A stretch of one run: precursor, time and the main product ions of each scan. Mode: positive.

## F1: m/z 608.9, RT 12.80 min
m/z,Intensität
137.1,159
159.0,185
169.1,135
172.1,130
195.1,115
201.0,999
227.0,593
229.0,150
240.0,135
266.0,326
268.9,180
271.0,156
271.1,111
278.1,122
306.3,126
336.9,513
492.6,113
606.7,117

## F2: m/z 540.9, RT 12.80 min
m/z,Intensität
130.0,324
134.0,151
135.0,202
159.0,176
198.0,250
198.1,148
201.0,999
202.0,145
235.1,154
239.1,179
266.0,379
268.9,171
286.3,196
385.2,154
399.3,179
410.0,165
436.5,145
538.6,245

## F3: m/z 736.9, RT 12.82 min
m/z,Intensität
135.1,310
159.0,471
227.0,999
266.0,248
294.9,839
330.3,269
362.9,487
381.3,248
430.9,497
529.9,238
533.9,238
534.9,243
537.9,243
566.9,280
571.0,295
634.9,368
730.8,300
736.9,347

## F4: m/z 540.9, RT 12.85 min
m/z,Intensität
130.0,176
131.0,165
135.0,153
161.0,182
191.1,147
201.0,999
202.0,159
215.6,144
227.0,370
231.1,185
254.3,147
283.3,179
294.9,165
336.9,185
405.1,153
416.8,156
539.3,173
540.8,188

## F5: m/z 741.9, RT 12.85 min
m/z,Intensität
227.0,858
266.0,299
334.0,299
336.9,782
362.9,380
363.0,320
404.9,576
430.9,510
431.9,358
469.9,782
472.9,999
498.9,304
511.9,288
537.9,500
540.9,820
586.9,353
626.3,320
721.0,310

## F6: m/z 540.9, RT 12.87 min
m/z,Intensität
130.0,300
135.0,199
143.0,163
159.0,166
162.9,163
201.0,999
227.0,496
268.3,336
271.0,313
282.3,160
316.0,170
336.2,183
351.2,189
353.1,193
436.5,176
497.4,183
521.6,173
538.6,369

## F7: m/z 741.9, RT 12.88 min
m/z,Intensität
130.0,263
159.0,500
161.0,263
191.0,285
201.0,549
227.0,883
266.0,999
271.0,272
298.9,294
336.9,281
362.9,664
375.9,281
401.9,334
404.9,232
427.8,232
430.9,268
641.5,254
674.8,236

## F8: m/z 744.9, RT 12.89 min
m/z,Intensität
130.0,150
201.0,209
203.0,150
227.0,699
266.0,187
271.0,150
336.9,255
339.0,161
362.9,263
401.9,201
404.9,252
472.9,999
473.9,167
476.9,170
537.9,190
540.9,300
608.9,164
610.9,159

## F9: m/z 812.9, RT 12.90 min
m/z,Intensität
93.1,115
150.1,999
150.2,113
151.1,404
159.0,115
201.0,218
227.0,401
271.0,155
336.9,199
404.9,157
407.0,146
469.9,150
470.9,111
475.9,124
542.9,137
568.9,107
676.9,103
707.8,105

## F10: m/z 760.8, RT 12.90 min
m/z,Intensität
184.1,209
198.0,167
227.0,999
228.0,228
266.0,159
310.0,165
310.9,184
352.9,187
362.9,239
422.9,261
430.9,294
486.9,209
488.9,288
498.9,222
508.8,178
540.9,241
556.9,195
624.9,211

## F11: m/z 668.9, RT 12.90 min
m/z,Intensität
159.0,369
203.8,201
207.1,178
227.0,999
243.9,215
266.0,201
328.9,188
336.9,191
362.9,201
395.9,184
430.9,342
461.0,178
500.9,198
566.9,332
570.9,171
573.1,171
602.2,171
641.1,171

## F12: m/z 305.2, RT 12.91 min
m/z,Intensität
91.1,130
185.1,173
212.2,263
213.2,162
222.1,47
292.2,245
305.2,999

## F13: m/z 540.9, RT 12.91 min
m/z,Intensität
123.0,122
130.0,271
135.0,153
141.0,122
159.0,304
193.1,102
198.0,120
201.0,999
227.0,393
230.9,118
242.9,142
283.3,142
283.3,115
286.3,120
340.9,149
478.9,131
538.6,107
539.4,104

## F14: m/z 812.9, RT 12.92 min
m/z,Intensität
150.1,999
151.1,239
159.0,206
201.0,135
218.9,123
227.0,627
271.0,139
294.9,180
362.9,137
472.9,225
475.0,198
537.9,170
539.9,121
540.9,419
566.9,151
608.9,180
610.9,118
770.0,123

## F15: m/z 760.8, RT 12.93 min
m/z,Intensität
227.0,999
229.0,287
271.0,397
325.9,262
362.9,577
420.9,475
422.9,274
430.9,315
472.9,307
475.0,356
488.9,360
490.9,287
498.9,319
608.9,250
624.9,246
625.9,266
758.6,311
760.6,291

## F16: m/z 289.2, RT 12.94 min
m/z,Intensität
100.1,593
123.9,694
140.6,102
151.1,999
151.2,220
161.0,880
222.0,982
265.0,847
275.2,965
276.0,863
276.2,847
277.3,237
287.1,898
289.2,999

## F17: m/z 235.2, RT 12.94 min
m/z,Intensität
120.1,999
134.1,409
148.1,545
212.7,68
222.1,465

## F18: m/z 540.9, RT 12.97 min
m/z,Intensität
91.0,101
123.0,147
133.0,111
134.0,99
135.0,208
141.0,116
159.0,208
198.0,118
201.0,999
244.0,111
266.0,105
268.9,122
277.2,132
305.1,132
361.3,118
449.9,105
475.3,101
538.6,114

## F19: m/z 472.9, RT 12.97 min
m/z,Intensität
80.0,559
130.0,357
135.0,641
159.0,596
173.1,495
197.1,458
198.0,421
201.0,999
211.0,522
266.0,531
267.1,486
346.9,348
353.1,348
356.3,412
400.9,449
429.3,403
429.4,348
471.4,367

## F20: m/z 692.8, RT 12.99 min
m/z,Intensität
133.1,175
159.0,204
216.9,314
218.9,233
227.0,999
255.9,171
310.9,207
336.9,188
352.9,459
354.9,317
362.3,184
362.9,314
420.9,437
421.9,194
441.2,233
470.4,194
558.9,210
570.9,175

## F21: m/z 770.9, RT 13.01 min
m/z,Intensität
159.0,176
227.0,999
228.0,85
229.0,40
242.9,49
271.0,40
289.9,45
294.9,180
362.7,47
362.9,524
363.9,62
364.9,69
430.9,377
474.9,52
498.9,110
576.4,45
608.9,49
729.9,41

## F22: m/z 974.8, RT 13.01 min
m/z,Intensität
201.0,136
227.0,801
269.0,152
294.9,274
362.9,405
371.2,127
390.4,136
430.9,999
498.9,778
499.9,150
502.9,163
517.6,168
566.9,525
567.0,140
569.3,129
634.9,262
702.9,177
770.9,258

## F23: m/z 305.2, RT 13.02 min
m/z,Intensität
152.9,45
212.2,376
216.1,406
276.2,263
290.2,346
303.2,360
305.2,999
305.2,360

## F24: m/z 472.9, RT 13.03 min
m/z,Intensität
116.1,285
135.0,432
153.0,186
159.0,226
162.9,163
175.0,210
177.1,166
201.0,999
227.0,424
240.0,234
261.2,301
276.9,143
300.9,178
330.9,218
355.0,214
420.9,170
471.3,254
471.3,198

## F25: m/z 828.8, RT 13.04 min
m/z,Intensität
146.0,325
159.0,295
160.0,310
164.1,290
216.9,305
218.9,365
227.0,994
286.9,315
294.9,604
352.9,639
354.9,285
362.9,290
420.9,999
430.9,420
488.9,549
556.9,350
615.4,450
825.8,345

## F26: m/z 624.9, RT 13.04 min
m/z,Intensität
159.0,418
160.0,153
201.0,300
216.9,704
218.9,213
220.1,194
227.0,999
228.0,186
285.9,145
294.9,259
310.9,177
336.9,158
354.1,156
368.9,183
476.9,153
543.3,188
621.4,164
621.4,164

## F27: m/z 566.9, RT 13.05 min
m/z,Intensität
91.0,26
159.0,399
159.0,31
164.9,27
171.1,25
223.0,23
227.0,999
228.0,103
241.0,23
245.0,26
284.9,23
294.9,40
298.9,28
320.9,27
321.2,26
362.9,64
366.9,46
523.8,34

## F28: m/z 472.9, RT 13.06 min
m/z,Intensität
130.0,150
135.0,749
159.0,215
196.1,165
198.0,134
201.0,999
201.0,181
245.9,147
250.9,172
255.1,169
266.0,247
271.0,169
283.0,140
287.2,147
288.9,175
298.9,144
471.4,178
471.4,134

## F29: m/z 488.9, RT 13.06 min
m/z,Intensität
91.0,260
130.0,279
141.0,302
148.9,274
159.0,999
201.0,242
209.0,260
216.9,543
218.9,288
227.0,939
229.5,223
230.9,270
231.9,232
243.9,237
271.0,218
298.9,251
311.3,237
487.3,274

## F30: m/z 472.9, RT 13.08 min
m/z,Intensität
130.0,299
133.0,263
135.0,579
159.0,659
191.1,222
193.1,267
200.1,230
201.0,999
227.0,259
228.0,210
252.9,271
263.1,239
266.0,243
330.9,263
362.9,214
406.7,259
437.2,271
471.4,283

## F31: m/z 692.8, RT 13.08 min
m/z,Intensität
159.0,158
201.0,300
216.9,693
218.9,434
227.0,999
228.0,142
266.0,147
284.9,150
285.9,156
336.9,292
352.9,789
356.1,142
456.9,153
472.9,161
490.9,175
504.9,205
544.9,199
660.4,166

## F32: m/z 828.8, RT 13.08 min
m/z,Intensität
130.0,212
159.0,266
227.0,999
228.0,277
266.0,178
310.9,204
336.9,241
352.9,529
353.9,184
362.9,538
363.9,164
366.9,164
420.9,979
422.9,368
430.9,625
487.2,167
488.9,300
556.9,269

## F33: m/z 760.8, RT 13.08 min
m/z,Intensität
159.0,574
184.1,982
216.9,359
218.9,402
227.0,999
228.0,202
284.9,279
294.9,319
352.9,355
354.9,325
362.9,242
404.9,242
420.9,620
421.9,256
430.9,295
491.9,226
544.9,209
738.7,202

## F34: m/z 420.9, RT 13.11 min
m/z,Intensität
123.0,224
141.0,266
148.9,243
159.0,999
177.1,224
216.9,649
218.9,224
219.9,299
227.0,504
236.1,219
269.2,210
271.2,261
306.2,224
317.1,266
353.3,215
419.2,290
419.3,439
421.2,215

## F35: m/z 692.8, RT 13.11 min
m/z,Intensität
135.0,265
159.0,362
160.0,96
201.0,113
216.9,203
227.0,999
283.0,93
294.9,117
309.3,96
310.9,93
336.9,304
352.9,217
362.9,150
408.9,145
422.9,93
430.9,142
466.3,113
508.9,104

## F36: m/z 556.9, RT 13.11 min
m/z,Intensität
93.0,153
155.3,153
159.0,999
201.0,393
216.9,320
218.9,150
219.9,153
227.0,901
227.9,179
229.0,153
232.9,179
284.9,156
298.9,448
299.9,156
330.9,147
362.9,165
440.9,167
517.3,167

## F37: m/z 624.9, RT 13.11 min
m/z,Intensität
159.0,455
227.0,999
238.2,217
277.9,195
297.0,195
297.1,235
336.9,348
338.9,242
352.9,412
362.9,377
363.0,217
405.9,288
420.9,530
472.9,388
551.2,238
572.9,195
608.9,195
622.7,206

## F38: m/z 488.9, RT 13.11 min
m/z,Intensität
148.0,229
159.0,999
162.9,268
165.0,238
201.0,359
216.9,445
222.9,272
227.0,593
230.9,268
232.1,246
262.9,229
282.1,272
283.1,255
298.9,260
305.2,255
358.0,272
385.8,251
408.9,229

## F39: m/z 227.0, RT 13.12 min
m/z,Intensität
52.2,232
91.0,999
133.1,401
153.0,401
166.1,357
167.1,482
171.1,384
185.1,464
196.1,375
206.0,482
210.1,500
211.1,392
212.1,437
215.0,437

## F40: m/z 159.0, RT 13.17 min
m/z,Intensität
114.0,301
144.1,365
145.1,476
146.1,999
159.1,412

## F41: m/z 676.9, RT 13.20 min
m/z,Intensität
106.9,65
110.2,63
133.0,68
159.0,226
201.0,999
227.0,373
242.9,62
268.9,169
294.9,68
310.9,65
336.9,747
337.9,96
339.2,62
362.9,111
404.9,276
428.9,66
430.9,77
674.7,79

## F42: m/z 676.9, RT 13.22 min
m/z,Intensität
159.0,419
200.8,159
201.0,999
227.0,578
247.0,154
266.0,154
269.0,198
288.9,340
310.9,149
336.9,335
360.9,164
405.0,162
408.9,162
464.9,154
481.2,147
510.9,154
514.9,169
542.8,145

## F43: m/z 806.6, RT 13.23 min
m/z,Intensität
123.9,253
159.0,489
227.0,999
228.0,245
242.9,400
288.9,371
398.9,266
466.9,253
483.9,236
492.9,270
534.9,514
537.9,261
549.0,270
602.9,434
712.7,240
718.8,249
748.5,329
806.6,594

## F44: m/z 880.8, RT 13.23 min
m/z,Intensität
159.0,429
225.1,250
227.0,999
336.9,233
398.9,350
424.9,229
445.2,241
469.9,250
498.9,229
540.9,325
541.9,233
601.8,296
608.9,275
741.6,241
780.5,258
788.7,233
819.6,250
878.7,383

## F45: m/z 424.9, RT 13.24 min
m/z,Intensität
91.0,390
105.1,385
186.9,591
214.9,999
215.1,299
220.9,953
227.0,442
232.9,448
250.9,568
290.9,373
314.9,327
331.2,344
348.9,402
358.9,356
369.2,333
369.9,344
396.9,385
422.2,344

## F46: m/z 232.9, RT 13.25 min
m/z,Intensität
96.9,226
112.9,191
116.9,191
128.9,187
130.9,238
132.9,265
133.5,234
140.9,999
144.0,211
156.9,285
158.9,679
167.4,277
169.0,238
175.9,199
178.9,199
191.9,222
208.9,211
230.9,211

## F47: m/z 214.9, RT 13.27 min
m/z,Intensität
96.9,623
112.9,668
114.9,344
130.9,389
132.0,318
140.7,318
140.9,376
147.9,370
158.4,402
158.9,999
161.0,337
162.9,344
176.0,376
176.9,389
180.9,415
188.0,350
193.9,376
200.9,435

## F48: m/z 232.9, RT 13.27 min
m/z,Intensität
96.9,167
112.9,219
114.9,229
127.9,193
130.9,170
140.0,173
140.9,518
144.0,173
150.9,178
157.0,167
158.9,999
176.9,404
189.4,165
196.9,160
212.9,160
216.9,157
223.4,165
230.8,152

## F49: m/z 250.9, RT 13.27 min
m/z,Intensität
114.9,711
145.4,525
158.9,999
166.9,508
173.9,517
176.9,533
176.9,550
184.4,601
187.0,830
188.0,652
188.9,618
195.9,601
198.9,576
202.0,533
208.4,550
232.9,500
238.9,525
245.9,626

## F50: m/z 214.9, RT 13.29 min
m/z,Intensität
96.9,250
98.0,304
112.9,735
130.9,598
140.9,441
144.9,260
152.0,279
153.9,260
158.9,935
162.9,255
173.0,304
173.9,309
174.7,284
176.9,999
180.0,269
197.0,269
198.9,446
199.1,289

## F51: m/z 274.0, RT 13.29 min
m/z,Intensität
114.9,223
128.9,193
132.9,229
140.9,557
158.9,999
160.9,234
168.9,172
176.9,450
177.9,293
186.9,223
194.9,175
206.9,170
211.9,180
213.0,208
220.9,170
232.9,170
235.4,175
257.9,175

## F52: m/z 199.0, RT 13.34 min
m/z,Intensität
98.0,290
114.9,594
122.9,608
126.9,314
134.9,594
139.0,425
141.0,816
151.0,290
152.0,294
157.0,294
158.9,488
159.0,999
159.9,338
170.0,328
172.0,328
177.0,820
194.9,280
196.9,270

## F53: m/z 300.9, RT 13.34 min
m/z,Intensität
140.9,999
162.9,596
164.9,564
179.1,516
179.9,524
183.9,612
198.4,524
198.9,637
218.9,878
225.9,548
244.9,516
246.9,548
254.9,806
260.9,983
261.0,564
264.9,596
275.4,548
280.9,564

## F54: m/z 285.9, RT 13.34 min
m/z,Intensität
158.9,440
180.9,607
188.9,494
196.9,505
196.9,623
198.9,811
204.0,446
209.9,408
216.9,999
217.9,510
226.9,623
232.9,526
234.9,758
247.0,489
247.4,414
264.9,408
271.0,494
280.9,467

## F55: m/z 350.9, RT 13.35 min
m/z,Intensität
188.9,381
206.9,451
214.9,999
222.9,349
232.9,418
235.9,344
249.9,414
250.9,609
251.9,386
264.9,404
276.9,353
282.9,460
284.9,516
290.9,335
302.9,316
331.8,353
337.9,358
349.2,437

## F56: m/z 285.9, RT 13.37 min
m/z,Intensität
113.2,330
158.9,908
180.9,404
198.9,930
201.2,356
216.9,999
226.9,400
227.9,339
234.9,682
242.9,434
244.9,530
245.9,348
250.4,348
250.9,352
252.9,421
262.9,382
265.9,348
280.9,586

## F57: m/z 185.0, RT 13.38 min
m/z,Intensität
88.9,438
98.0,999
100.9,346
102.0,464
114.9,477
116.0,464
117.0,438
118.0,464
128.9,372
137.0,405
139.0,346
142.0,340
146.0,398
153.0,424
156.1,405
159.0,450
162.0,405
178.9,385

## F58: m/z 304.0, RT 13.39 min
m/z,Intensität
176.9,635
198.9,565
216.9,490
218.9,999
221.9,811
222.9,484
234.9,867
239.9,459
246.1,465
246.9,540
248.3,440
249.9,452
251.0,452
255.1,440
259.4,434
259.9,478
267.9,471
271.4,465

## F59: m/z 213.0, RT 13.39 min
m/z,Intensität
104.5,297
125.0,317
126.0,455
126.9,366
134.0,287
140.9,742
144.0,549
155.9,287
158.9,999
160.0,302
163.0,302
164.9,346
172.9,341
173.9,366
190.0,292
201.0,391
204.9,504
212.9,440

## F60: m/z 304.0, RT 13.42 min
m/z,Intensität
158.9,999
166.9,438
201.9,493
204.9,472
205.9,465
214.9,472
220.5,493
220.9,445
232.4,500
234.9,465
234.9,459
245.9,719
249.9,479
250.9,759
259.9,540
259.9,520
263.9,445
266.9,534

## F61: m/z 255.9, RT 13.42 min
m/z,Intensität
158.9,999
165.9,366
167.4,377
171.9,361
173.9,344
174.0,355
178.4,411
185.4,539
204.9,355
212.0,339
216.9,372
222.9,355
230.0,389
230.9,339
238.4,405
239.9,577
240.9,344
241.9,372

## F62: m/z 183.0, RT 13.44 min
m/z,Intensität
98.0,388
98.0,815
99.0,433
116.9,382
117.0,356
119.0,433
122.9,942
127.0,331
128.9,592
134.9,573
137.9,337
138.9,344
139.0,350
141.0,999
153.0,337
154.0,337
159.0,471
177.0,592

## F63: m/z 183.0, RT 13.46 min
m/z,Intensität
71.4,276
98.0,548
98.0,242
100.9,432
107.0,242
120.0,242
123.0,406
128.9,224
139.0,246
141.0,253
143.0,242
156.5,257
157.0,310
159.0,999
169.0,336
169.9,220
175.0,440
180.9,235

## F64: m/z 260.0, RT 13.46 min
m/z,Intensität
134.9,304
135.0,309
154.9,397
163.9,335
193.9,360
200.9,407
216.9,808
218.9,989
224.9,314
232.9,350
235.0,659
236.0,319
237.0,999
238.9,314
243.4,391
250.9,433
255.0,376
256.0,376

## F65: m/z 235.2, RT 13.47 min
m/z,Intensität
123.0,587
125.9,587
135.0,526
135.4,552
140.9,946
160.0,692
160.9,543
168.9,850
173.9,701
182.9,938
190.5,552
193.5,596
194.9,605
194.9,543
197.5,561
198.9,543
201.9,999
202.0,543

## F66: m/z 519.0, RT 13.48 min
m/z,Intensität
169.0,424
232.9,392
380.9,366
386.5,392
393.0,379
426.0,509
431.8,385
434.1,411
439.8,503
440.8,379
443.0,464
448.5,542
449.6,483
457.8,503
480.5,438
498.5,999
499.0,398
516.8,392

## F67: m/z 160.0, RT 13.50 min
m/z,Intensität
96.0,591
98.0,573
100.9,478
102.0,382
114.0,434
116.9,391
118.0,443
118.9,530
121.1,495
122.9,460
127.0,565
131.1,625
134.9,469
141.0,443
145.1,704
146.1,999
150.9,452
153.0,504

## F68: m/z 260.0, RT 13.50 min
m/z,Intensität
124.9,233
153.9,319
180.9,367
184.4,230
200.9,566
207.9,230
216.9,374
217.2,240
218.9,999
219.9,330
221.9,360
222.9,220
223.9,220
230.9,330
236.9,223
237.0,711
239.0,233
255.0,347

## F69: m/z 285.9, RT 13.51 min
m/z,Intensität
174.9,347
189.5,357
198.9,617
202.8,357
206.9,352
209.9,347
216.9,999
218.7,382
219.9,403
220.2,372
229.9,556
230.9,347
233.9,341
250.9,336
252.9,734
262.9,387
269.9,831
270.9,413

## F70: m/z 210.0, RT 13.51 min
m/z,Intensität
107.0,402
114.9,317
114.9,349
121.0,365
123.0,544
134.0,322
141.0,999
153.0,634
159.0,312
162.5,349
175.0,312
177.0,518
183.9,307
191.1,317
191.9,349
194.9,624
204.9,322
209.9,317

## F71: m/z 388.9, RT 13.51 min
m/z,Intensität
244.9,666
258.9,648
266.8,612
268.9,639
279.9,567
289.8,576
289.9,585
292.9,594
297.9,630
312.9,621
315.0,603
324.4,585
327.9,738
342.9,999
348.9,801
362.3,639
370.9,828
373.4,603

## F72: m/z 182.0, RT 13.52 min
m/z,Intensität
98.0,679
102.0,975
108.9,573
112.4,524
113.0,540
114.0,737
117.9,500
118.9,475
122.9,893
134.5,704
134.9,753
141.0,999
143.0,631
149.0,491
153.0,696
159.0,540
175.0,483
177.0,835

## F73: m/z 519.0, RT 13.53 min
m/z,Intensität
339.5,481
359.3,613
378.9,408
386.5,525
395.5,408
407.5,510
407.8,496
424.5,999
442.5,948
444.1,474
448.8,401
451.5,481
452.5,452
458.3,416
477.3,481
489.5,518
498.5,970
517.3,423

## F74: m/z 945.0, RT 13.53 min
m/z,Intensität
156.4,175
185.2,375
258.1,433
264.1,191
327.2,350
677.4,291
702.6,366
718.2,558
781.4,541
803.3,350
812.7,316
827.4,325
838.7,133
854.9,283
863.6,241
882.4,100
945.0,999
945.1,333

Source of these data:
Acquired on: maXis
This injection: run type: blank
Title: CF sinusitis samples
Accession: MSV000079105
